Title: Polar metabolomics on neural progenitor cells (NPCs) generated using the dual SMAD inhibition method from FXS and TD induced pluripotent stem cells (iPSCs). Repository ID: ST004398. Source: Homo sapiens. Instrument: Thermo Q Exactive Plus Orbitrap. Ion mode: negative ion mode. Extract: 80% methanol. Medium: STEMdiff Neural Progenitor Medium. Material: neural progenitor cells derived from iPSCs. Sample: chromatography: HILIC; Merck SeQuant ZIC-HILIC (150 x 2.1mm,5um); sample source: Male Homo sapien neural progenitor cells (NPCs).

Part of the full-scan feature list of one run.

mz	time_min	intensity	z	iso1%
163.025	1.66	1.7e5	-	-
192.041	1.66	1.7e5	-	-
142.061	1.66	1.7e5	-	-
130.050	1.66	1.6e5	-	-
109.051	1.66	1.6e5	-	-
171.030	1.66	1.5e5	-	-
163.050	1.66	1.5e5	-	-
138.038	1.66	1.4e5	-	-
171.102	1.66	1.4e5	-	-
174.086	1.66	1.4e5	-	-
145.014	1.66	1.3e5	-	-
203.068	1.66	1.3e5	-	-
176.093	1.69	1.5e5	-	-
204.052	1.69	1.5e5	-	-
195.067	1.69	1.4e5	-	-
100.998	1.76	6.7e5	-	-
194.905	1.76	2.3e5	-	-
181.051	1.78	1.7e5	-	-
170.996	1.78	1.6e5	-	-
82.048	1.78	1.6e5	-	-
147.075	1.78	1.4e5	-	-
771.520	1.81	2.8e5	-	-
799.550	1.81	2.1e5	-	-
773.535	1.83	7.8e5	1	53
747.520	1.83	6.6e5	-	-
745.504	1.83	2.2e5	-	-
786.530	1.85	1.1e6	1	47
883.536	1.85	8.4e5	1	48
812.546	1.85	7.0e5	1	34
810.530	1.85	6.0e5	1	54
838.562	1.85	4.0e5	1	42
405.769	1.85	2.7e5	1	40
758.499	1.85	2.3e5	-	-
840.576	1.85	1.8e5	-	-
485.283	1.86	9.5e5	1	32
392.761	1.86	4.5e5	2	51
421.227	1.86	1.2e5	1	31
788.546	1.88	9.8e5	1	42
859.536	1.88	4.0e5	1	44
393.769	1.88	4.0e5	2	49
861.551	1.88	3.8e5	1	68
760.515	1.88	3.8e5	1	56
814.561	1.88	3.0e5	-	-
836.545	1.88	2.3e5	-	-
215.057	1.88	2.3e5	-	-
131.060	1.88	2.2e5	-	-
188.082	1.88	2.2e5	-	-
186.041	1.88	2.1e5	-	-
784.514	1.88	2.1e5	-	-
175.025	1.88	2.0e5	-	-
418.777	1.88	1.9e5	2	50
406.271	1.88	1.3e5	-	-
764.525	1.90	9.8e5	1	51
117.020	1.90	8.6e5	-	-
748.528	1.90	6.6e5	1	37
429.374	1.90	4.2e5	1	31
297.153	1.90	3.8e5	1	18
404.761	1.90	3.2e5	2	37
108.044	1.90	2.5e5	-	-
379.754	1.90	1.9e5	2	42
738.510	1.90	1.7e5	-	-
170.071	1.90	1.6e5	-	-
223.028	1.90	1.5e5	-	-
134.059	1.90	1.4e5	-	-
195.067	1.90	1.4e5	-	-
766.539	1.92	9.1e5	1	43
714.509	1.92	5.2e5	1	38
281.249	1.92	5.2e5	1	24
750.546	1.92	4.7e5	-	-
740.525	1.92	4.3e5	1	44
313.079	1.92	1.3e5	-	-
742.541	1.95	1.1e6	1	46
447.135	1.95	6.1e5	1	20
722.514	1.95	4.2e5	-	-
228.205	1.95	4.0e5	-	-
536.505	1.95	2.4e5	1	36
269.131	1.95	2.4e5	-	-
698.514	1.95	1.3e5	-	-
388.156	1.95	2.3e5	1	41
248.079	1.95	2.1e5	-	-
297.244	1.95	1.3e5	1	19
844.572	1.97	4.7e5	-	-
107.049	1.97	3.0e5	-	-
768.557	1.97	3.0e5	-	-
724.529	1.97	2.0e5	-	-
336.327	1.97	1.4e5	1	21
271.228	1.97	1.2e5	-	-
271.155	1.98	2.5e5	1	11
267.197	1.98	1.7e5	-	-
339.302	1.98	1.6e5	1	24
221.154	2.00	1.0e6	1	14
325.166	2.00	3.9e5	-	-
790.524	2.00	3.0e5	-	-
239.059	2.00	2.3e5	-	-
255.160	2.00	1.8e5	-	-
236.105	2.00	1.6e5	-	-
323.150	2.00	1.3e5	-	-
697.482	2.00	1.2e5	1	28
236.096	2.00	5.0e5	1	17
297.171	2.00	2.4e5	1	20
385.179	2.00	2.2e5	1	28
549.105	2.00	1.9e5	1	35
355.168	2.00	1.3e5	1	24
205.159	2.02	7.8e5	-	-
274.049	2.02	2.7e5	-	-
279.124	2.02	2.2e5	-	-
93.027	2.02	2.2e5	-	-
307.155	2.02	2.1e5	1	19
126.066	2.02	2.1e5	-	-
277.145	2.02	1.4e5	-	-
411.239	2.02	9.1e5	1	27
672.470	2.02	1.8e5	-	-
269.212	2.02	1.5e5	1	23
295.155	2.02	1.5e5	-	-
646.455	2.02	1.4e5	-	-
619.435	2.02	1.2e5	-	-
76.003	2.04	9.9e5	-	-
427.234	2.04	6.5e5	1	27
819.560	2.04	6.2e5	-	-
199.170	2.04	6.1e5	-	-
847.592	2.04	5.7e5	-	-
132.039	2.04	3.7e5	-	-
269.140	2.04	3.7e5	1	13
134.046	2.04	2.9e5	-	-
122.054	2.04	2.3e5	-	-
201.041	2.04	2.3e5	-	-
249.149	2.04	2.2e5	-	-
120.032	2.04	1.9e5	-	-
872.602	2.04	1.9e5	-	-
291.161	2.04	1.9e5	1	16
124.047	2.04	1.8e5	-	-
244.138	2.04	1.7e5	-	-
175.098	2.04	1.6e5	-	-
726.545	2.04	1.4e5	-	-
267.160	2.04	1.4e5	-	-
401.088	2.05	4.2e5	1	21
263.165	2.05	4.2e5	-	-
283.155	2.05	1.6e5	-	-
336.128	2.05	1.4e5	-	-
171.138	2.07	5.8e5	-	-
327.181	2.07	5.5e5	1	20
673.482	2.07	4.7e5	1	39
645.451	2.07	3.9e5	-	-
716.525	2.07	3.7e5	-	-
671.467	2.07	3.3e5	-	-
700.530	2.07	3.2e5	-	-
265.181	2.07	2.8e5	-	-
362.173	2.07	1.9e5	-	-
239.129	2.07	1.5e5	-	-
251.165	2.07	1.3e5	-	-
752.561	2.09	3.0e5	-	-
129.045	2.09	1.6e5	-	-
253.145	2.09	3.9e5	1	12
763.562	2.11	3.6e5	-	-
699.497	2.11	2.6e5	-	-
254.031	2.11	1.7e5	-	-
365.139	2.11	1.6e5	1	36
195.067	2.11	1.6e5	-	-
616.472	2.12	1.8e5	1	37
214.073	2.14	1.0e6	-	-
183.067	2.14	9.7e5	-	-
196.062	2.14	7.3e5	-	-
199.062	2.14	5.8e5	-	-
329.191	2.14	4.8e5	1	17
182.046	2.14	4.4e5	-	-
170.046	2.14	4.0e5	-	-
168.040	2.14	4.0e5	-	-
121.003	2.14	4.0e5	-	-
106.043	2.14	3.7e5	-	-
215.093	2.14	3.5e5	-	-
215.068	2.14	3.4e5	-	-
206.068	2.14	2.9e5	-	-
182.056	2.14	2.8e5	-	-
192.077	2.14	2.7e5	-	-
194.056	2.14	2.6e5	-	-
129.029	2.14	2.6e5	-	-
215.057	2.14	2.3e5	-	-
192.088	2.14	2.2e5	-	-
166.025	2.14	2.2e5	-	-
167.045	2.14	2.0e5	-	-
429.250	2.14	1.9e5	1	24
77.013	2.14	1.8e5	-	-
195.052	2.14	1.7e5	-	-
178.081	2.14	1.6e5	-	-
108.027	2.14	1.5e5	-	-
134.059	2.14	1.5e5	-	-
261.110	2.14	1.5e5	-	-
223.073	2.14	4.2e5	-	-
480.311	2.14	1.4e5	1	31
147.030	2.16	1.0e6	-	-
115.014	2.16	1.0e6	-	-
104.024	2.16	9.1e5	-	-
76.987	2.16	8.3e5	-	-
109.003	2.16	7.7e5	-	-
155.035	2.16	7.5e5	-	-
118.003	2.16	7.1e5	-	-
165.040	2.16	6.9e5	-	-
94.040	2.16	6.6e5	-	-
85.003	2.16	6.5e5	-	-
124.014	2.16	6.3e5	-	-
143.035	2.16	6.0e5	-	-
84.019	2.16	5.6e5	-	-
72.992	2.16	5.5e5	-	-
136.014	2.16	5.4e5	-	-
119.035	2.16	5.0e5	-	-
141.029	2.16	4.6e5	-	-
144.019	2.16	4.1e5	-	-
92.013	2.16	3.7e5	-	-
478.294	2.16	3.7e5	1	28
101.982	2.16	3.6e5	-	-
186.041	2.16	3.2e5	-	-
112.003	2.16	3.1e5	-	-
220.084	2.16	3.1e5	-	-
795.559	2.16	2.9e5	-	-
175.025	2.16	2.9e5	-	-
163.025	2.16	2.6e5	-	-
112.998	2.16	2.5e5	-	-
80.024	2.16	2.5e5	-	-
93.019	2.16	2.2e5	-	-
109.051	2.16	2.2e5	-	-
178.025	2.16	2.1e5	-	-
236.078	2.16	2.0e5	-	-
96.019	2.16	1.9e5	-	-
103.029	2.16	1.5e5	-	-
296.090	2.16	1.3e5	-	-
247.084	2.16	1.3e5	-	-
848.601	2.18	3.4e5	1	47
177.091	2.21	5.9e5	-	-
217.073	2.21	4.8e5	-	-
201.089	2.21	4.4e5	-	-
212.057	2.21	3.6e5	-	-
160.070	2.21	2.9e5	-	-
176.065	2.21	2.8e5	-	-
176.093	2.21	2.6e5	-	-
253.217	2.21	2.3e5	-	-
154.025	2.21	2.1e5	-	-
199.081	2.21	2.1e5	-	-
265.121	2.21	1.7e5	-	-
203.076	2.21	1.5e5	-	-
229.109	2.21	1.3e5	-	-
192.052	2.21	1.3e5	-	-
210.078	2.23	1.1e6	-	-
199.098	2.23	2.2e5	-	-
148.070	2.23	2.2e5	-	-
215.105	2.23	2.0e5	-	-
186.067	2.23	1.9e5	-	-
173.065	2.23	1.8e5	-	-
94.037	2.23	1.8e5	-	-
147.075	2.23	1.4e5	-	-
556.326	2.24	1.7e5	1	30
213.113	2.26	5.8e5	-	-
211.097	2.26	5.1e5	-	-
766.531	2.26	3.9e5	-	-
753.564	2.26	1.4e5	-	-
199.115	2.28	4.2e5	-	-
167.107	2.28	3.5e5	-	-
163.075	2.28	1.8e5	-	-
722.514	2.28	1.4e5	-	-
744.554	2.30	2.2e5	-	-
73.028	2.30	2.1e5	-	-
242.176	2.31	5.6e5	-	-
106.037	2.35	1.8e5	-	-
129.091	2.37	6.5e5	-	-
171.102	2.37	3.7e5	-	-
373.151	2.38	1.5e5	-	-
185.027	2.40	2.7e5	-	-
207.012	2.40	1.9e5	-	-
212.075	2.40	1.6e5	-	-
238.128	2.40	1.3e5	-	-
285.126	2.42	4.8e5	1	19
431.229	2.42	1.4e5	-	-
603.263	2.42	6.2e5	1	34
602.266	2.42	1.5e5	-	-
213.963	2.44	6.9e5	-	-
112.984	2.44	5.3e5	-	-
157.086	2.44	3.7e5	-	-
149.060	2.44	3.4e5	-	-
333.112	2.44	2.8e5	1	16
903.967	2.44	2.2e5	-	-
309.102	2.44	1.6e5	-	-
236.093	2.45	8.7e5	1	9
415.067	2.45	2.5e5	-	-
319.116	2.45	2.4e5	1	12
556.234	2.45	2.2e5	1	30
313.130	2.45	1.7e5	-	-
522.192	2.45	1.6e5	-	-
202.108	2.47	7.3e5	-	-
106.037	2.47	2.6e5	-	-
175.098	2.47	2.2e5	-	-
192.041	2.47	2.0e5	-	-
163.025	2.47	2.0e5	-	-
154.025	2.47	2.0e5	-	-
181.072	2.47	1.9e5	-	-
148.014	2.47	1.5e5	-	-
163.050	2.47	1.4e5	-	-
93.027	2.49	2.0e5	-	-
96.968	2.49	1.6e5	-	-
96.976	2.49	1.3e5	-	-
190.081	2.51	1.4e5	-	-
214.109	2.54	2.3e5	-	-
178.026	2.54	2.2e5	-	-
215.105	2.54	1.8e5	-	-
170.071	2.54	1.8e5	-	-
129.045	2.54	1.8e5	-	-
181.051	2.54	1.5e5	-	-
148.087	2.54	1.4e5	-	-
130.086	2.54	1.4e5	-	-
156.031	2.54	1.3e5	-	-
106.036	2.56	3.3e5	-	-
182.056	2.56	2.7e5	-	-
201.041	2.56	2.4e5	-	-
188.082	2.56	2.4e5	-	-
174.086	2.56	2.2e5	-	-
101.982	2.56	2.1e5	-	-
166.025	2.56	2.0e5	-	-
103.029	2.56	1.8e5	-	-
195.067	2.56	1.7e5	-	-
217.109	2.56	1.6e5	-	-
203.068	2.56	1.5e5	-	-
91.039	2.56	1.5e5	-	-
134.059	2.56	1.4e5	-	-
165.030	2.56	1.4e5	-	-
171.011	2.59	3.1e5	-	-
115.002	2.59	1.8e5	-	-
169.097	2.61	4.1e5	-	-
180.033	2.61	2.5e5	-	-
134.006	2.61	2.1e5	-	-
170.996	2.61	2.0e5	-	-
131.070	2.61	2.0e5	-	-
149.000	2.63	4.3e5	-	-
106.036	2.63	2.6e5	-	-
171.102	2.63	1.9e5	-	-
220.101	2.63	1.9e5	-	-
106.043	2.66	2.9e5	-	-
174.030	2.66	2.1e5	-	-
171.030	2.66	2.0e5	-	-
209.067	2.66	1.8e5	-	-
179.093	2.66	1.6e5	-	-
112.998	2.66	1.5e5	-	-
167.045	2.66	1.4e5	-	-
148.014	2.66	1.3e5	-	-
108.027	2.66	1.3e5	-	-
215.057	2.68	2.3e5	-	-
143.070	2.68	2.2e5	-	-
176.065	2.68	2.0e5	-	-
120.032	2.68	1.5e5	-	-
482.349	2.71	4.0e5	-	-
91.021	2.73	1.0e6	-	-
198.954	2.73	1.6e5	-	-
74.989	2.75	1.4e5	-	-
483.353	2.75	1.2e5	-	-
101.982	2.78	2.6e5	-	-
106.036	2.78	2.6e5	-	-
142.061	2.78	1.9e5	-	-
112.014	2.78	1.3e5	-	-
143.081	2.80	1.5e5	-	-
129.045	2.80	1.4e5	-	-
189.089	2.82	2.6e5	-	-
170.071	2.82	2.2e5	-	-
186.066	2.82	2.0e5	-	-
204.052	2.82	1.9e5	-	-
160.087	2.82	1.7e5	-	-
163.050	2.82	1.6e5	-	-
163.025	2.82	1.6e5	-	-
115.039	2.85	8.0e5	-	-
134.046	2.85	3.2e5	-	-
188.082	2.85	1.9e5	-	-
101.034	2.85	1.9e5	-	-
167.045	2.85	1.6e5	-	-
162.041	2.85	1.5e5	-	-
203.068	2.85	1.4e5	-	-
102.055	2.85	1.4e5	-	-
126.066	2.85	1.4e5	-	-
93.019	2.85	1.3e5	-	-
151.025	2.85	1.3e5	-	-
101.059	2.87	8.0e5	-	-
132.029	2.87	4.0e5	-	-
106.036	2.87	2.7e5	-	-
166.025	2.87	2.3e5	-	-
112.998	2.87	2.0e5	-	-
96.032	2.87	1.6e5	-	-
103.998	2.87	1.6e5	-	-
140.034	2.87	1.4e5	-	-
205.109	2.87	1.2e5	-	-
209.045	2.89	3.3e5	-	-
96.968	2.89	1.3e5	-	-
98.948	2.94	2.5e5	-	-
185.111	2.94	1.5e5	-	-
182.963	2.94	1.4e5	-	-
220.101	2.97	1.6e5	-	-
109.051	2.99	2.0e5	-	-
209.067	2.99	2.0e5	-	-
126.066	2.99	1.8e5	-	-
181.051	2.99	1.8e5	-	-
130.050	2.99	1.6e5	-	-
174.049	2.99	1.5e5	-	-
97.003	3.01	8.1e5	-	-
170.046	3.01	5.3e5	-	-
215.093	3.01	3.9e5	-	-
134.046	3.01	3.6e5	-	-
